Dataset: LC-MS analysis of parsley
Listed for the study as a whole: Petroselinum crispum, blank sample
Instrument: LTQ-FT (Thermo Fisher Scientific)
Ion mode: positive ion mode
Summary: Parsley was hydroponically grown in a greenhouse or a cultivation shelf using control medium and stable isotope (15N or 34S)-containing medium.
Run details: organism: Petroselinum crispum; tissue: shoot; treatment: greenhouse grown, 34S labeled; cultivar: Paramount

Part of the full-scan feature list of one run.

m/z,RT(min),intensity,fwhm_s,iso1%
1105.0518,9.93,8.6e4,18,-
850.0479,9.93,6.6e4,20,-
502.3099,9.93,5.9e4,24,-
151.0347,9.93,5.8e4,22,-
409.2920,9.93,5.8e4,24,-
447.4274,9.93,5.2e4,11,-
381.0686,9.93,5.1e4,38,-
425.0341,9.93,3.8e4,20,-
190.0023,9.93,3.8e4,36,-
455.4164,9.93,3.7e4,16,-
439.4383,9.93,2.4e4,16,-
442.0424,9.96,1.0e5,16,-
409.2997,9.96,7.9e4,24,-
356.4870,9.96,6.8e4,18,-
502.3222,9.96,6.2e4,36,-
334.8829,9.96,5.9e4,24,-
1113.4718,9.96,3.5e4,15,-
171.9914,9.96,2.3e4,18,-
197.0407,9.99,9.0e4,16,-
296.9704,9.99,8.1e4,22,-
315.7396,9.99,4.3e4,20,-
190.0016,9.99,3.0e4,36,-
850.0634,10.02,8.9e4,20,-
581.6411,10.02,7.0e4,15,-
502.3166,10.02,6.9e4,17,-
483.9043,10.02,5.3e4,34,-
356.4904,10.02,4.3e4,9,-
234.9612,10.02,4.3e4,32,-
390.4372,10.02,4.3e4,16,-
208.0385,10.02,3.8e4,30,-
315.7462,10.02,3.4e4,18,-
480.4990,10.02,2.3e4,10,-
185.0232,10.05,3.2e4,15,-
499.8818,10.05,3.2e4,32,-
169.0452,10.05,2.7e4,36,-
480.4577,10.09,4.4e4,10,-
552.5221,10.09,3.8e4,13,-
920.8802,10.09,3.6e4,8,-
334.8684,10.09,2.7e4,6,-
185.0225,10.09,2.5e4,45,-
206.8851,10.80,6.8e4,24,-
669.6730,10.80,6.3e4,12,60
526.7576,10.80,6.1e4,14,-
610.7190,10.80,6.1e4,16,-
694.6805,10.80,5.8e4,14,18
668.6738,10.80,5.7e4,12,-
753.6340,10.80,5.6e4,12,65
442.7960,10.80,5.4e4,16,-
778.6418,10.80,5.2e4,12,-
745.6475,10.80,4.3e4,8,35
837.5959,10.80,4.2e4,12,81
585.7110,10.80,4.1e4,12,43
780.6402,10.80,3.9e4,14,-
862.6031,10.80,3.9e4,14,34
546.7279,10.80,3.7e4,12,-
584.7122,10.80,3.6e4,12,-
714.6499,10.80,3.5e4,12,-
744.6489,10.80,3.0e4,10,-
630.6891,10.80,3.0e4,12,-
619.7050,10.80,2.9e4,12,51
871.5899,10.80,2.8e4,10,63
921.5574,10.80,2.7e4,8,-
660.6867,10.80,2.7e4,12,-
618.7061,10.80,2.5e4,14,-
661.6858,10.80,2.5e4,14,53
787.6282,10.80,2.5e4,10,78
882.5721,10.80,2.4e4,12,-
913.5709,10.80,2.4e4,10,66
292.8453,10.83,1.1e5,14,-
962.5387,10.83,6.1e4,12,24
752.6354,10.83,5.2e4,10,-
703.6665,10.83,4.3e4,12,43
358.8347,10.83,4.2e4,16,-
612.7170,10.83,3.8e4,14,-
1046.4997,10.83,3.3e4,12,39
946.5657,10.83,3.3e4,14,38
836.5976,10.83,3.2e4,10,-
798.6122,10.83,3.2e4,12,-
274.8733,10.83,3.1e4,14,-
168.9294,10.83,2.8e4,26,-
922.5556,10.83,2.7e4,8,-
528.7557,10.83,2.6e4,16,-
829.6082,10.83,2.3e4,10,-
804.5663,10.90,5.5e4,18,-
972.4901,10.90,3.4e4,18,-
676.6264,10.90,3.2e4,14,69
715.6296,10.90,2.6e4,8,-
757.6107,10.90,2.4e4,8,-
720.6048,10.93,5.6e4,18,-
632.6498,10.93,4.4e4,16,36
800.5727,10.93,3.3e4,16,39
716.6107,10.93,3.2e4,18,-
380.7650,10.96,6.2e4,14,-
558.6364,10.96,6.0e4,10,-
810.5208,10.96,5.6e4,12,-
464.7265,10.96,5.5e4,14,-
548.6881,10.96,4.9e4,14,32
724.5634,10.96,4.4e4,12,-
640.6018,10.96,4.2e4,10,-
581.6311,10.96,2.9e4,22,-
